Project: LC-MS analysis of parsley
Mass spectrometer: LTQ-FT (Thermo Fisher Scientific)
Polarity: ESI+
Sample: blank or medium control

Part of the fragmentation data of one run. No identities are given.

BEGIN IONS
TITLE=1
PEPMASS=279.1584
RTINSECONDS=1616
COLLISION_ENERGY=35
95.015 27
148.986 357
166.910 44
187.165 27
204.809 999
221.069 39
232.818 43
261.049 132
END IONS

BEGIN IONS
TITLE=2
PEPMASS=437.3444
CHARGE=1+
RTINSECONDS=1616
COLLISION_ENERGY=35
148.978 21
335.220 30
391.301 362
392.069 999
392.860 25
395.989 35
401.426 24
419.118 39
END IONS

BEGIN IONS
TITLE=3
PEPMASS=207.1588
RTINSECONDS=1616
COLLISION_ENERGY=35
89.027 163
118.914 26
133.034 475
145.075 317
151.048 999
189.033 121
END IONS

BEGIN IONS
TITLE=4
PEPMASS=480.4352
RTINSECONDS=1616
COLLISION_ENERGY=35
210.152 214
378.156 122
389.874 529
403.902 614
407.103 184
408.918 661
433.874 137
434.904 212
451.970 623
456.429 529
461.687 999
END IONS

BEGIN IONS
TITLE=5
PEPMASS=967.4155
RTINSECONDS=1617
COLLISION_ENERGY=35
931.194 999
END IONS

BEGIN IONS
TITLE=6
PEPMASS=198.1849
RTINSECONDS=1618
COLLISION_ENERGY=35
67.067 123
68.964 365
70.975 103
71.964 197
78.924 160
80.996 390
83.009 999
85.939 180
88.028 20
91.064 23
92.972 284
95.060 420
97.047 912
99.080 58
100.007 299
104.904 29
107.010 480
108.971 103
110.049 62
111.027 317
113.950 270
121.034 493
123.136 62
125.061 160
128.090 215
135.071 135
137.036 36
138.163 33
138.986 79
142.063 68
156.133 74
156.933 101
163.192 115
180.145 169
END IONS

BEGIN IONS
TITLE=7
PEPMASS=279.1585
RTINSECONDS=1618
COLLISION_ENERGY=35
149.010 312
167.035 38
203.228 20
204.817 999
221.202 38
232.941 33
235.020 24
236.961 63
238.031 189
261.078 83
END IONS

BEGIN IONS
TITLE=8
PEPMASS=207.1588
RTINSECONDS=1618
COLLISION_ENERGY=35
88.994 206
107.049 21
132.996 538
145.051 344
151.088 999
189.121 95
191.026 27
END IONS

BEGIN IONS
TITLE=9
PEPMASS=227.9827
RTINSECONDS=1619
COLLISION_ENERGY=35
134.911 27
186.913 999
191.161 58
209.115 76
209.936 81
211.138 29
END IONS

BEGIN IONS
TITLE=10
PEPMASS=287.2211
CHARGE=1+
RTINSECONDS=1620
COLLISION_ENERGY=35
110.981 145
124.996 250
133.881 31
136.857 48
149.111 94
158.943 62
159.915 50
161.059 186
162.963 73
174.922 420
175.889 60
177.052 39
187.238 171
189.188 73
199.107 344
206.829 54
212.953 149
217.167 54
223.123 112
225.152 83
226.859 40
241.022 119
242.200 28
245.096 115
246.002 557
246.792 80
251.045 45
254.792 31
259.025 62
267.163 80
269.198 888
270.282 416
270.950 999
271.833 190
272.850 321
274.183 37
END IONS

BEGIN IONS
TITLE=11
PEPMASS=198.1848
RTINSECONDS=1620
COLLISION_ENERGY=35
66.922 129
68.966 463
70.954 145
72.034 207
78.986 243
81.008 524
81.931 36
82.985 999
85.049 76
85.913 268
92.902 413
95.032 453
96.046 104
97.005 984
100.024 407
106.996 393
109.094 134
110.036 117
111.088 300
114.042 286
118.944 51
121.047 617
123.148 99
124.034 74
124.980 165
128.106 264
134.989 121
139.125 56
142.123 94
154.197 41
156.168 131
156.964 83
163.094 171
180.092 198
181.142 95
198.188 40
END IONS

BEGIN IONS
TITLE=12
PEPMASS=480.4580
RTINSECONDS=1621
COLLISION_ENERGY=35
307.887 433
350.393 294
406.674 226
434.437 564
438.906 240
456.716 564
461.931 999
462.885 268
465.231 189
465.923 127
END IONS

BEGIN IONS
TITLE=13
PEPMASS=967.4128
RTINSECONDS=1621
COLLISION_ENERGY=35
966.697 999
967.549 402
END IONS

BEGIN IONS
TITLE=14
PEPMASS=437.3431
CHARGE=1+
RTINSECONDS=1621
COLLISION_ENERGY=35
260.976 42
391.080 215
392.097 999
393.302 38
395.838 65
418.873 68
428.506 62
END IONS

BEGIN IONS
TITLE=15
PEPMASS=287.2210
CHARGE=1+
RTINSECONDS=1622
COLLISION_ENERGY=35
125.019 321
145.094 31
149.156 130
155.025 48
156.903 51
160.955 159
164.957 58
174.985 455
176.043 27
179.081 77
183.090 45
186.917 72
189.146 49
199.143 283
202.078 24
214.934 41
216.152 69
222.874 303
224.920 678
231.237 251
241.042 45
246.027 246
249.021 45
254.132 68
259.223 307
260.900 74
268.089 117
269.156 807
270.020 96
270.980 999
272.157 376
273.126 261
274.043 36
END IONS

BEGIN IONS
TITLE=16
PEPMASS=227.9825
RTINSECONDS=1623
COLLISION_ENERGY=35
181.925 20
186.910 999
207.058 21
209.118 40
210.053 92
END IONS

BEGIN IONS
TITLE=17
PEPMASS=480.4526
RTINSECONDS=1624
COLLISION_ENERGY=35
323.830 799
439.793 908
444.152 323
453.045 812
462.077 999
462.832 996
463.476 292
END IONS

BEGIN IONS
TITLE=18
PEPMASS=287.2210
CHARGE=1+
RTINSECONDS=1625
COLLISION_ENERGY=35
99.047 50
110.856 49
123.148 83
124.962 128
151.124 21
155.015 65
156.997 125
160.902 39
171.146 56
174.938 391
176.089 65
186.929 102
188.206 26
189.187 37
191.010 90
202.108 40
213.103 186
223.061 228
225.027 195
227.177 28
227.828 47
229.041 50
234.194 37
243.080 39
245.988 227
247.142 88
249.909 23
269.153 999
270.913 925
272.131 168
273.206 39
END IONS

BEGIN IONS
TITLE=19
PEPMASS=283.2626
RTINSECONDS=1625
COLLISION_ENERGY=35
81.034 32
83.045 31
93.043 29
94.972 210
97.093 43
107.038 41
109.049 186
115.052 26
121.047 105
123.125 80
135.051 200
137.126 43
149.114 148
151.092 59
154.969 24
163.068 99
165.095 46
168.995 36
171.088 20
177.028 70
183.159 21
191.068 59
198.975 54
236.898 75
241.252 94
242.108 53
247.219 474
249.875 23
265.159 999
266.045 32
267.019 81
END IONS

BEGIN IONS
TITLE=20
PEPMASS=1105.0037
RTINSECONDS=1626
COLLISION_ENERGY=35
1086.860 999
END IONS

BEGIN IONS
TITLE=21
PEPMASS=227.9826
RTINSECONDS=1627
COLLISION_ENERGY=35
109.084 22
186.981 999
191.152 34
209.191 70
210.102 40
211.074 30
END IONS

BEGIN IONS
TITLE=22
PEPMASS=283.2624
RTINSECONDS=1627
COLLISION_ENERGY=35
93.007 66
94.963 172
96.981 39
108.991 169
121.081 114
123.067 116
124.919 39
135.148 200
137.029 57
140.889 32
149.037 231
151.171 104
155.039 57
157.061 22
163.113 154
164.843 93
169.114 45
177.230 82
185.078 81
191.215 28
195.211 34
205.193 25
220.859 23
223.135 46
237.067 75
241.076 110
241.927 96
247.257 532
255.069 24
265.107 999
266.001 29
267.105 146
END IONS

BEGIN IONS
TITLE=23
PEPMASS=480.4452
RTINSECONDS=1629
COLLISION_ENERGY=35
148.854 428
330.105 389
349.054 999
417.702 854
421.054 231
435.303 789
436.813 558
438.178 500
439.143 284
440.027 383
460.195 155
461.872 803
END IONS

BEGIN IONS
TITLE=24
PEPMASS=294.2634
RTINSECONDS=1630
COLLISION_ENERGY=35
249.182 999
252.752 21
276.015 28
END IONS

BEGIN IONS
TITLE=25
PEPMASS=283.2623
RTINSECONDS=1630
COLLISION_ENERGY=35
90.939 20
93.033 32
94.938 160
97.065 49
107.008 53
109.015 100
111.075 41
112.893 21
121.115 63
123.102 21
125.005 43
135.056 181
137.081 55
138.975 24
142.951 32
149.123 159
155.092 32
156.898 24
163.016 45
165.116 51
169.169 56
177.099 48
213.171 20
237.029 56
241.148 85
241.912 46
247.160 372
265.154 999
267.104 60
268.125 56
END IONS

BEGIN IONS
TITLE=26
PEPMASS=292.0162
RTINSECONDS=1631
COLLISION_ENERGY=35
96.959 96
113.088 104
115.056 69
145.060 48
191.113 48
201.059 49
229.062 179
233.975 69
235.205 40
246.077 215
247.128 409
247.931 111
248.953 218
250.206 490
250.999 999
255.919 192
256.959 248
263.098 72
264.252 116
273.168 349
274.114 663
274.999 117
275.740 101
282.841 320
END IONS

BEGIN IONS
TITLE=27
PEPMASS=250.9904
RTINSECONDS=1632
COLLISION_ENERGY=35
116.904 26
175.015 30
209.953 22
233.005 999
236.032 40
END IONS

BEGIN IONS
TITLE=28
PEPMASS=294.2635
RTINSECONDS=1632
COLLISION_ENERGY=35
249.066 999
252.828 26
276.023 56
END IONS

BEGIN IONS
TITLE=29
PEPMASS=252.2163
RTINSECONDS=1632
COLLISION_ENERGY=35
151.038 33
193.018 32
207.060 999
210.978 266
228.948 84
233.886 488
235.157 56
236.921 24
END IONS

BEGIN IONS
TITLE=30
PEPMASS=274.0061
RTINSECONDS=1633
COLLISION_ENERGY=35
149.161 116
160.938 75
163.184 272
164.072 82
165.194 220
169.067 89
173.975 82
176.977 75
179.056 88
189.165 999
190.186 237
194.163 185
201.128 116
203.154 470
211.143 236
213.193 282
215.013 475
217.176 327
218.243 279
228.018 320
230.234 68
232.852 459
246.243 61
255.245 173
256.191 744
256.932 202
END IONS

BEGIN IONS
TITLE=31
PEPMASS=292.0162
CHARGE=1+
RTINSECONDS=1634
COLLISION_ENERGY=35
135.002 73
163.010 141
171.821 67
182.796 40
199.794 88
217.231 56
221.201 127
229.095 285
246.039 683
248.056 67
249.101 168
251.022 933
254.999 62
262.026 50
263.788 195
272.983 558
273.916 999
END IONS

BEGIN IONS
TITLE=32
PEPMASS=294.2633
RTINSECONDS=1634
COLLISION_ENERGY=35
101.006 20
230.977 23
249.090 999
252.880 43
276.141 62
END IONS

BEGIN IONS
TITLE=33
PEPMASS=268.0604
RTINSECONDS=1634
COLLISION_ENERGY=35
82.966 77
91.119 29
95.910 22
109.020 207
121.074 31
124.103 27
130.151 26
135.869 38
150.128 32
152.078 76
155.028 46
162.077 53
170.130 41
171.141 44
177.215 37
183.015 67
189.021 38
193.101 49
193.883 42
195.940 89
208.148 29
222.991 361
224.149 24
224.946 112
226.805 817
236.051 123
250.122 999
251.174 267
251.905 165
253.104 180
END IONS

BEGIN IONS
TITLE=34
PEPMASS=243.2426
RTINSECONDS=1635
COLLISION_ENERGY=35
85.035 44
123.955 26
137.138 28
139.167 35
142.130 21
169.061 41
171.085 56
173.209 44
183.024 29
185.115 63
198.211 899
199.158 49
200.832 211
202.044 145
207.185 44
225.139 999
END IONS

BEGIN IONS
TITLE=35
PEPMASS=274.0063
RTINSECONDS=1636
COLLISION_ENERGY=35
93.054 76
108.928 92
121.135 69
131.050 176
135.054 215
148.015 367
148.956 307
149.931 193
162.947 389
173.024 199
174.989 85
177.197 284
179.210 108
191.103 230
201.117 190
211.171 123
213.256 116
215.147 374
217.052 123
218.141 210
227.045 252
227.826 62
229.992 113
231.111 760
232.812 999
238.052 139
245.997 184
256.138 978
257.091 122
258.158 139
END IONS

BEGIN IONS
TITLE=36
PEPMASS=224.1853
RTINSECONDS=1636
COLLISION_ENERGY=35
178.098 50
182.909 853
200.821 52
204.101 28
206.065 54
207.067 999
208.110 181
END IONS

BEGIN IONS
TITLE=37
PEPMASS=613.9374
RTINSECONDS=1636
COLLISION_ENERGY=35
498.776 999
525.181 864
597.443 705
END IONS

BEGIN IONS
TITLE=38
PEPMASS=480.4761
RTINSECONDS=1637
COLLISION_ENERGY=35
318.773 356
438.122 82
438.885 514
460.127 102
462.049 999
463.018 666
464.335 473
END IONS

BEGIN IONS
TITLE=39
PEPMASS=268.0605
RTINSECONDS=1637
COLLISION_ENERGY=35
94.915 100
109.964 50
123.064 50
125.016 36
126.001 50
135.994 40
139.819 83
149.191 119
150.169 43
151.042 184
154.978 104
164.155 107
172.062 61
183.059 50
184.030 68
193.051 50
209.131 46
210.807 83
212.122 436
213.081 47
221.203 47
222.993 251
226.005 76
226.873 913
231.102 72
239.282 182
240.057 105
241.088 64
244.186 47
245.081 227
250.290 999
251.131 305
251.998 506
253.136 167
END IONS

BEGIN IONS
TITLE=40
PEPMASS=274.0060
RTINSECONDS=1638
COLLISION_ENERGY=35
115.869 87
119.090 131
120.992 99
122.834 121
135.048 47
149.112 163
150.000 212
159.104 113
161.931 289
163.022 105
164.117 108
164.996 94
175.145 33
188.052 51
190.216 36
191.051 174
197.166 37
199.155 112
201.101 92
215.027 186
217.078 120
228.107 241
228.905 166
230.070 82
231.211 97
233.011 303
234.974 91
237.875 97
254.298 72
255.163 336
256.013 999
257.023 319
END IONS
